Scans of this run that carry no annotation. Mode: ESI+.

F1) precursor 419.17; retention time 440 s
119.0859; 10
159.1169; 8
173.0966; 9
295.1692; 10
313.1424; 8
355.1913; 10
387.1364; 10
401.1526; 8
401.1991; 12
419.1678; 100

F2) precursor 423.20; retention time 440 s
119.0858; 73
227.1070; 70
271.1328; 69
299.1277; 84
313.1431; 78
327.1591; 88
345.1704; 100
373.1669; 70
391.1320; 78
405.1931; 76

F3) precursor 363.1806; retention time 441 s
243.1385; 21
257.1535; 27
271.1695; 23
285.1486; 32
299.1641; 39
303.1593; 25
317.1752; 29
327.1592; 21
345.1706; 49
363.1803; 100

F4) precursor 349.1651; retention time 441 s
229.1232; 18
243.1382; 22
257.1543; 17
271.1329; 25
285.1487; 23
289.1436; 16
303.1591; 23
331.1542; 31
331.1917; 17
349.1640; 100

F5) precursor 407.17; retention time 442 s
119.0857; 11
241.1230; 11
269.1175; 13
297.1484; 12
329.1393; 15
357.1706; 10
375.1416; 17
389.1508; 12
389.2034; 14
407.1686; 100

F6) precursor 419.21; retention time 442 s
105.0701; 29
109.0652; 31
133.1016; 33
341.1416; 31
341.1737; 32
355.1916; 39
387.1396; 35
401.1599; 39
401.2041; 44
419.2104; 100

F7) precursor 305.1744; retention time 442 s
157.1019; 12
171.1168; 14
173.0965; 100
185.0964; 13
227.1431; 12
245.1172; 14
245.1539; 42
259.1696; 20
287.1644; 28
305.1743; 51

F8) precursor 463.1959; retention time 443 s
107.0857; 11
109.0649; 10
119.0859; 10
173.0964; 10
325.1440; 10
339.1601; 10
431.1714; 11
445.1836; 10
447.3477; 11
463.2023; 100

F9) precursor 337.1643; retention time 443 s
203.1069; 27
217.1225; 29
231.1385; 33
235.1332; 39
245.1171; 27
259.1329; 44
273.1487; 30
291.1593; 28
319.1549; 44
337.1635; 100

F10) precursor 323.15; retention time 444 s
157.1017; 28
159.1172; 22
203.1072; 33
217.1228; 35
231.1025; 35
245.1175; 36
263.1276; 24
305.1384; 27
305.1751; 32
323.1468; 100

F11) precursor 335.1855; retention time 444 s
157.1016; 39
187.1120; 40
229.1230; 44
257.1174; 42
257.1536; 44
271.1681; 44
289.1438; 39
317.1378; 47
317.1752; 61
335.1851; 100

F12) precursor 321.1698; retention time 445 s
93.0702; 31
95.0494; 30
111.0806; 42
139.0756; 85
145.1016; 28
157.0864; 38
243.1384; 35
275.1642; 32
303.1590; 52
321.1691; 100

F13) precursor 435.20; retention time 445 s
95.0856; 70
119.0858; 72
135.0808; 69
145.1013; 76
297.1486; 86
339.1601; 81
357.1706; 100
371.1867; 82
403.1797; 86
417.1927; 87

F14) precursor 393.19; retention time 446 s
171.1171; 24
227.1072; 28
241.1230; 25
255.1378; 28
269.1539; 32
297.1486; 30
315.1588; 38
361.1658; 27
375.1809; 32
393.1919; 100

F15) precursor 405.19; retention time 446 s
267.1381; 15
281.1539; 14
313.1810; 13
327.1591; 17
341.1756; 15
345.1707; 13
359.1859; 13
373.1665; 17
387.1802; 22
405.1906; 100

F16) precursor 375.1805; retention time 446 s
171.1166; 11
209.1336; 11
251.1428; 12
255.1387; 13
283.1689; 12
297.1483; 16
329.1748; 15
343.1556; 11
357.1702; 17
375.1797; 100

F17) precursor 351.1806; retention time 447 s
213.1275; 41
219.1021; 46
273.1485; 56
287.1640; 47
291.1227; 65
305.1382; 41
305.1745; 40
315.1589; 44
333.1699; 65
351.1797; 100

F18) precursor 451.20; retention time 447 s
109.0650; 13
119.0858; 12
145.1014; 13
253.1225; 14
313.1440; 13
355.1543; 19
373.1640; 17
419.1685; 14
447.3484; 14
451.2056; 100

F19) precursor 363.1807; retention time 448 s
257.1542; 24
267.1379; 22
271.1679; 25
285.1484; 38
299.1641; 36
303.1592; 24
317.1750; 33
331.1543; 22
345.1698; 41
363.1801; 100

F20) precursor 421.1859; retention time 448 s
255.1388; 9
283.1327; 9
297.1477; 13
325.1432; 9
329.1386; 11
343.1544; 14
371.1501; 9
389.1572; 13
403.1737; 15
421.1843; 100

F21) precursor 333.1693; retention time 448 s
157.1013; 17
199.1121; 17
213.1272; 18
227.1436; 18
255.1389; 19
269.1534; 24
273.1489; 16
287.1642; 25
315.1594; 34
333.1692; 100

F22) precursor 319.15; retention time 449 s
171.1170; 23
185.1324; 18
199.1121; 16
213.1278; 20
259.1332; 16
273.1487; 24
273.1807; 17
301.1434; 22
301.1799; 26
319.1530; 100

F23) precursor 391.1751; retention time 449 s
149.0236; 95
253.1230; 13
267.1384; 11
285.1488; 11
313.1432; 14
331.1545; 12
359.1497; 13
373.1621; 16
373.2054; 12
391.1743; 100

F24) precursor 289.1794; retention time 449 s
149.0966; 37
185.1325; 25
187.1115; 23
213.1278; 40
229.1222; 26
231.1384; 75
243.1382; 28
243.1743; 27
271.1697; 58
289.1798; 100

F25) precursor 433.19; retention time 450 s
95.0496; 7
157.1023; 7
171.1180; 7
355.1548; 9
369.2092; 7
387.1827; 7
401.1584; 10
415.1761; 9
415.2224; 9
433.1880; 100

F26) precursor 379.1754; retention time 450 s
171.1172; 23
199.1118; 23
241.1229; 28
255.1387; 29
301.1432; 28
319.1537; 22
329.1387; 22
347.1496; 23
361.1635; 32
379.1743; 100

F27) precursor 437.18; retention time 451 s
109.0649; 11
121.1013; 10
253.1238; 11
271.1324; 11
281.1487; 10
299.1282; 10
313.1430; 11
341.1758; 11
359.1463; 14
437.1786; 100

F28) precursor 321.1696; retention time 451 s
173.0965; 31
201.0914; 26
215.1072; 30
229.1228; 28
243.1378; 38
257.1540; 34
261.1481; 26
275.1645; 32
303.1588; 47
321.1690; 100

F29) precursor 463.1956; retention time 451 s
93.0701; 10
95.0857; 8
107.0861; 12
109.0652; 11
119.0855; 11
385.1650; 9
431.1715; 10
445.1821; 9
447.3462; 10
463.2020; 100

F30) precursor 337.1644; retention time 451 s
119.0855; 24
171.1173; 24
213.1275; 24
217.1230; 29
231.1384; 25
259.1328; 38
273.1488; 27
291.1591; 24
319.1541; 35
337.1633; 100

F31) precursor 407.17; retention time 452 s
183.1170; 9
269.1190; 9
283.1323; 10
329.1378; 11
329.1717; 12
335.1838; 20
375.1393; 16
389.1516; 11
389.2010; 10
407.1670; 100

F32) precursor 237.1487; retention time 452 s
93.0700; 7
113.0598; 8
123.0806; 34
125.0963; 17
135.1169; 7
145.1014; 9
177.1276; 15
205.1226; 8
219.1383; 9
237.1488; 100

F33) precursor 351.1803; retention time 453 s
185.1325; 40
245.1178; 39
245.1544; 38
273.1484; 51
287.1642; 55
301.1433; 39
315.1586; 42
319.1543; 43
333.1699; 70
351.1800; 100

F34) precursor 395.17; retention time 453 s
215.1072; 16
257.1174; 17
285.1119; 17
285.1487; 15
299.1638; 17
303.1222; 16
317.1382; 23
363.1428; 16
377.1553; 15
395.1687; 100

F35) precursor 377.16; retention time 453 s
271.1330; 10
299.1276; 13
299.1639; 12
313.1795; 10
317.1422; 10
317.1708; 10
341.1762; 10
345.1327; 12
359.1861; 19
377.1578; 100

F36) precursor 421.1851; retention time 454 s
255.1390; 10
283.1322; 10
297.1482; 12
315.1591; 10
325.1440; 10
343.1542; 14
389.1617; 13
403.1689; 11
403.2219; 9
421.1843; 100

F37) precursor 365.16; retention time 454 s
171.1170; 17
259.1328; 16
269.1530; 17
287.1279; 23
287.1639; 19
301.1797; 19
315.1591; 16
329.1750; 21
347.1862; 22
365.1577; 100

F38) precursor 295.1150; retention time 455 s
175.1121; 8
189.1276; 7
203.1071; 8
217.1231; 10
235.1327; 10
245.1176; 7
249.1475; 6
263.1272; 8
277.1439; 9
295.1155; 100

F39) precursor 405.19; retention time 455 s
107.0857; 13
119.0857; 15
135.0804; 12
299.1640; 12
309.1476; 12
327.1587; 18
341.1756; 14
373.1667; 16
387.1802; 22
405.1904; 100

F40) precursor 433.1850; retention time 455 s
109.0650; 8
135.0808; 7
145.1015; 7
197.1329; 7
281.1541; 7
313.1430; 7
355.1539; 7
401.1600; 8
415.1666; 10
433.1845; 100

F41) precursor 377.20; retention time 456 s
211.1119; 32
225.1280; 27
239.1439; 27
299.1640; 35
313.1794; 29
317.1389; 29
341.1751; 32
345.1329; 29
359.1863; 44
377.1970; 100

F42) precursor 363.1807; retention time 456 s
243.1379; 31
257.1539; 26
285.1487; 30
299.1640; 33
303.1593; 31
317.1752; 36
327.1589; 25
331.1547; 24
345.1705; 42
363.1801; 100

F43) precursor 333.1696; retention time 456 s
157.1014; 19
171.1171; 20
213.1282; 23
255.1391; 20
269.1537; 21
273.1487; 21
287.1642; 34
315.1590; 35
315.1960; 21
333.1691; 100

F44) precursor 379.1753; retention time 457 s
227.1070; 20
241.1222; 22
255.1386; 18
273.1487; 20
283.1326; 18
301.1429; 27
319.1543; 20
347.1480; 28
361.1651; 27
379.1740; 100

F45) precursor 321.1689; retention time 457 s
145.1013; 21
171.1171; 19
215.1074; 20
215.1431; 21
243.1381; 23
257.1537; 24
261.1489; 20
275.1644; 25
303.1587; 36
321.1688; 100

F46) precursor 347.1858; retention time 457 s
107.0856; 22
171.1170; 21
227.1069; 22
283.1693; 31
287.1643; 26
301.1796; 28
311.1643; 19
315.1187; 28
329.1748; 41
347.1853; 100

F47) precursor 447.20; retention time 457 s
95.0492; 15
95.0857; 16
109.0651; 17
119.0859; 15
145.1013; 17
157.1016; 16
355.1544; 16
401.1974; 14
415.1784; 18
447.2044; 100

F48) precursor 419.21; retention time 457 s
119.0855; 25
157.1016; 22
163.0759; 23
211.1116; 21
267.1391; 24
295.1323; 22
341.1751; 34
387.1388; 26
401.1963; 26
419.2099; 100

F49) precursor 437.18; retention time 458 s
107.0856; 11
171.1165; 9
239.1064; 9
267.1366; 10
285.1469; 9
299.1254; 9
341.1369; 9
359.1471; 9
405.1498; 15
437.1761; 100

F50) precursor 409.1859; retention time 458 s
171.1172; 21
215.1072; 21
225.1282; 22
229.1228; 22
299.1279; 28
313.1434; 24
331.1544; 34
359.1490; 26
377.1624; 22
409.1864; 100

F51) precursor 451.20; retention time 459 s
107.0857; 15
109.0650; 19
123.0806; 14
173.0963; 15
299.1276; 14
313.1428; 15
355.1543; 19
419.1702; 16
447.3477; 15
451.2034; 100

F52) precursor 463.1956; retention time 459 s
95.0857; 9
107.0858; 9
109.0650; 9
177.0912; 8
237.1286; 9
325.1431; 9
431.1705; 12
445.1849; 10
447.3463; 12
463.2010; 100

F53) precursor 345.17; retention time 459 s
93.0701; 11
135.0803; 10
225.1297; 11
239.1440; 14
267.1413; 11
281.1540; 17
285.1479; 16
299.1635; 20
327.1589; 30
345.1690; 100

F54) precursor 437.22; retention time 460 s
109.0650; 66
119.0855; 71
157.1014; 61
173.0961; 64
239.1062; 63
255.1382; 60
313.1419; 87
359.1476; 71
405.1479; 85
437.2201; 100

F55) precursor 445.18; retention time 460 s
93.0699; 7
95.0855; 8
107.0854; 9
119.0854; 11
121.0647; 7
123.0803; 7
131.0856; 7
161.0960; 7
173.0961; 7
445.1826; 100

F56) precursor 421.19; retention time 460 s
121.1014; 8
241.1228; 8
283.1323; 9
297.1481; 8
315.1590; 8
343.1548; 11
389.1587; 12
389.2797; 8
403.1711; 9
421.1840; 100

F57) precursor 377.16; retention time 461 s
173.0967; 11
183.1172; 12
257.1172; 12
271.1327; 12
299.1277; 12
299.1640; 16
313.1803; 14
341.1754; 15
359.1867; 19
377.1576; 100

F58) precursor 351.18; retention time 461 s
157.1015; 40
159.1170; 44
203.1070; 34
231.1022; 37
255.1384; 35
273.1486; 54
287.1643; 50
305.1748; 40
333.1697; 62
351.1801; 100

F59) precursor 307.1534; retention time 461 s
173.0968; 25
187.1119; 27
201.1274; 23
229.1224; 30
231.0998; 29
247.1328; 29
261.1484; 23
289.1433; 23
289.1794; 34
307.1525; 100

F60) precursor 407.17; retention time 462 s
131.0856; 10
171.1168; 12
283.1324; 11
283.1669; 11
297.1486; 10
329.1752; 13
371.1855; 12
375.1405; 16
389.1995; 12
407.1682; 100

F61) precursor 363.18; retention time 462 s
229.1232; 20
243.1387; 20
257.1541; 24
285.1488; 29
299.1641; 29
303.1600; 19
317.1750; 22
327.1595; 21
345.1703; 45
363.1798; 100

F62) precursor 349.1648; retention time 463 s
229.1227; 25
243.1381; 22
257.1540; 22
271.1330; 24
289.1438; 25
303.1593; 27
317.1389; 22
331.1538; 29
331.1910; 29
349.1635; 100

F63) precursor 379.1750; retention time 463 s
145.1012; 20
157.1013; 20
241.1227; 20
255.1376; 22
273.1485; 20
301.1432; 32
319.1546; 24
347.1500; 21
361.1621; 23
379.1740; 100

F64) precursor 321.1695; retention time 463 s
159.1171; 8
215.1431; 9
229.1225; 8
243.1383; 13
257.1536; 12
261.1480; 9
275.1642; 11
285.1487; 10
303.1590; 20
321.1680; 100

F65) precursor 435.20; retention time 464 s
93.0701; 44
107.0857; 58
121.1014; 45
157.1015; 44
297.1481; 51
339.1602; 51
357.1696; 51
385.1641; 44
403.1761; 44
417.1890; 100

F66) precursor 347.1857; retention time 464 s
107.0857; 16
241.1589; 13
269.1532; 21
283.1689; 26
287.1637; 17
301.1795; 27
311.1634; 16
315.1592; 20
329.1747; 35
347.1855; 100

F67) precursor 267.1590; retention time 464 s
93.0699; 16
97.0649; 26
151.0757; 18
151.1118; 14
189.1275; 22
193.1224; 33
207.1382; 100
217.1225; 41
235.1330; 99
267.1587; 90

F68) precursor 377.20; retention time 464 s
239.1074; 23
271.1340; 23
285.1121; 23
299.1278; 27
299.1640; 33
313.1802; 25
317.1737; 24
345.1332; 33
359.1856; 38
377.1967; 100

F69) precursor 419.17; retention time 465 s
95.0855; 7
119.0857; 9
157.1017; 7
281.1534; 8
355.1908; 8
373.2015; 7
387.1433; 7
387.1871; 10
401.1976; 12
419.1678; 100

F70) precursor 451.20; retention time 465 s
95.0492; 13
119.0858; 15
123.0807; 16
157.1015; 15
341.1383; 14
401.1599; 13
419.1734; 18
433.1849; 15
447.3495; 14
451.2039; 100

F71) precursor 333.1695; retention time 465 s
171.1173; 24
185.1326; 19
213.1279; 20
255.1380; 22
269.1539; 20
273.1486; 26
287.1643; 27
315.1588; 33
315.1960; 21
333.1688; 100

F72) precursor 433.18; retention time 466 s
107.0856; 88
119.0862; 68
133.1016; 67
171.1180; 74
267.1393; 67
295.1343; 72
355.1556; 65
373.1662; 69
401.1563; 100
415.1682; 84

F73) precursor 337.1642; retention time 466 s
97.0285; 27
151.0756; 42
189.1276; 26
217.1228; 35
231.1384; 29
235.1331; 100
245.1172; 21
259.1328; 28
319.1538; 25
337.1628; 65

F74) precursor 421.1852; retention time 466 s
105.0702; 10
119.0855; 10
157.1014; 9
159.1173; 9
269.1528; 9
329.1374; 9
343.1550; 13
389.1565; 15
403.1748; 10
421.1842; 100

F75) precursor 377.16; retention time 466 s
145.1014; 10
211.1123; 10
229.1229; 10
285.1492; 10
299.1639; 15
313.1795; 10
341.1754; 11
345.1332; 10
359.1859; 19
377.1577; 100

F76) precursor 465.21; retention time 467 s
93.0700; 90
105.0702; 81
119.0857; 97
121.1012; 93
123.0808; 84
177.0912; 78
267.1387; 100
369.1701; 92
433.1866; 87
447.2003; 77

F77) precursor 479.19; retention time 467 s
81.0701; 10
93.0701; 10
95.0857; 10
119.0857; 11
131.0857; 10
173.0964; 11
187.1120; 11
447.1653; 11
447.3471; 10
479.1866; 100

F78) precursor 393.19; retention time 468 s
241.1221; 30
255.1387; 30
269.1539; 28
297.1481; 31
315.1587; 43
329.1750; 28
343.1548; 27
347.1870; 28
375.1804; 39
393.1911; 100

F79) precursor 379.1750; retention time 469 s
199.1120; 14
213.1278; 15
241.1234; 14
255.1386; 14
273.1483; 14
301.1434; 18
329.1384; 14
347.1494; 17
361.1628; 16
379.1736; 100

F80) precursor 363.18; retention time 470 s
197.1329; 24
229.1227; 22
243.1379; 23
257.1538; 23
285.1486; 36
299.1641; 34
317.1747; 26
331.1539; 23
345.1708; 41
363.1792; 100

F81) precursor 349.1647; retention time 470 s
229.1230; 20
243.1380; 20
271.1329; 19
271.1662; 16
285.1848; 18
303.1591; 18
317.1386; 17
331.1541; 33
331.1906; 19
349.1635; 100

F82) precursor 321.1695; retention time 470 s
173.0964; 25
201.1273; 23
215.1435; 24
229.1227; 22
243.1383; 31
257.1534; 25
261.1480; 32
275.1642; 31
303.1590; 39
321.1686; 100

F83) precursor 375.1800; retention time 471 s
107.0857; 12
255.1387; 11
269.1540; 12
297.1479; 13
311.1646; 11
315.1588; 17
329.1754; 16
357.1706; 15
357.2058; 12
375.1797; 100

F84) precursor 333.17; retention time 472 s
171.1169; 16
213.1273; 15
255.1384; 16
269.1537; 17
273.1490; 19
287.1639; 23
301.1428; 15
315.1588; 29
315.1956; 15
333.1687; 100

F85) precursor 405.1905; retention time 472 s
107.0856; 73
119.0855; 89
189.0684; 84
241.1227; 73
311.1640; 86
313.0161; 73
329.1377; 100
329.1753; 99
375.1398; 90
389.1983; 78

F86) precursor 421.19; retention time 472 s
157.1014; 8
171.1171; 8
255.1376; 7
283.1327; 10
325.1803; 8
329.1382; 7
343.1545; 11
371.1447; 7
389.1585; 13
421.1837; 100

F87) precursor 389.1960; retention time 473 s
119.0857; 15
171.1169; 12
283.1691; 13
311.1641; 15
325.1805; 14
343.1914; 16
353.1777; 17
357.1699; 13
371.1852; 24
389.1956; 100

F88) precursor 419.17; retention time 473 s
107.0856; 7
119.0857; 8
267.1372; 7
323.1641; 7
341.1754; 8
355.1909; 7
359.1869; 8
387.1839; 8
401.1973; 13
419.1676; 100

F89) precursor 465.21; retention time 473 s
107.0858; 16
109.0651; 15
119.0856; 15
133.1011; 17
145.1013; 15
173.0965; 15
281.1528; 16
327.1596; 15
429.1921; 16
465.2161; 100

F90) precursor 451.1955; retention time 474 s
109.0652; 13
119.0856; 12
135.0807; 12
253.1222; 10
313.1433; 13
327.1600; 10
355.1546; 11
373.1646; 10
419.1694; 16
451.2009; 100

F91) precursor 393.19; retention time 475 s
241.1228; 26
255.1377; 30
269.1538; 29
297.1487; 27
315.1590; 32
343.1547; 33
347.1863; 62
361.1654; 27
375.1791; 29
393.1909; 100

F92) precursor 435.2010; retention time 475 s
121.1014; 60
157.1019; 57
311.1643; 68
315.1580; 59
339.1606; 76
343.1543; 69
357.1702; 84
399.1407; 57
403.1799; 88
417.1887; 100

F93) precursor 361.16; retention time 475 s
157.1015; 9
241.1224; 12
255.1373; 12
283.1329; 10
301.1439; 13
315.1585; 11
329.1400; 10
343.1539; 13
343.1910; 14
361.1631; 100

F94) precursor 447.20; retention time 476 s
93.0699; 70
105.0700; 75
107.0856; 90
109.0650; 83
109.1012; 67
119.0858; 78
161.0964; 100
369.1707; 95
415.1750; 88
429.1877; 74

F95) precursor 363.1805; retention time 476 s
115.0756; 21
143.0705; 28
243.1374; 21
257.1541; 21
285.1487; 28
299.1639; 27
303.1591; 21
317.1746; 21
345.1700; 34
363.1797; 100

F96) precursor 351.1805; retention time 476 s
145.1016; 38
217.1228; 40
231.1020; 39
259.1332; 42
273.1487; 72
287.1636; 40
301.1430; 41
319.1541; 47
333.1697; 70
351.1796; 100

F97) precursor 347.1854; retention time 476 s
119.0855; 18
171.1169; 17
241.1226; 17
269.1534; 24
283.1696; 28
287.1642; 25
301.1797; 30
311.1637; 18
329.1747; 40
347.1855; 100

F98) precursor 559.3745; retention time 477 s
107.0856; 1
135.0809; 1
171.1167; 1
177.0911; 1
193.0862; 1
217.0873; 1
523.3523; 4
541.2844; 2
541.3640; 27
559.3743; 100

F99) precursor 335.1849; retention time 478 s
173.0964; 27
229.1235; 29
243.1382; 33
257.1536; 35
271.1694; 33
275.1290; 28
299.1634; 26
303.1592; 26
317.1747; 50
335.1843; 100

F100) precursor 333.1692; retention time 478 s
157.1012; 19
227.1433; 19
255.1379; 18
269.1539; 19
273.1487; 18
287.1642; 42
301.1434; 15
315.1588; 25
315.1959; 17
333.1688; 100

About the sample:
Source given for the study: environmental samples
Instrument: Q Exactive
Preparation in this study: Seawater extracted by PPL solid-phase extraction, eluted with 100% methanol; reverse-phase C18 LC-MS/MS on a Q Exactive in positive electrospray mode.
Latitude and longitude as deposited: 34.85 N, 121.49 W
Method: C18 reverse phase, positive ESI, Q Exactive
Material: seawater dissolved organic matter
Extract: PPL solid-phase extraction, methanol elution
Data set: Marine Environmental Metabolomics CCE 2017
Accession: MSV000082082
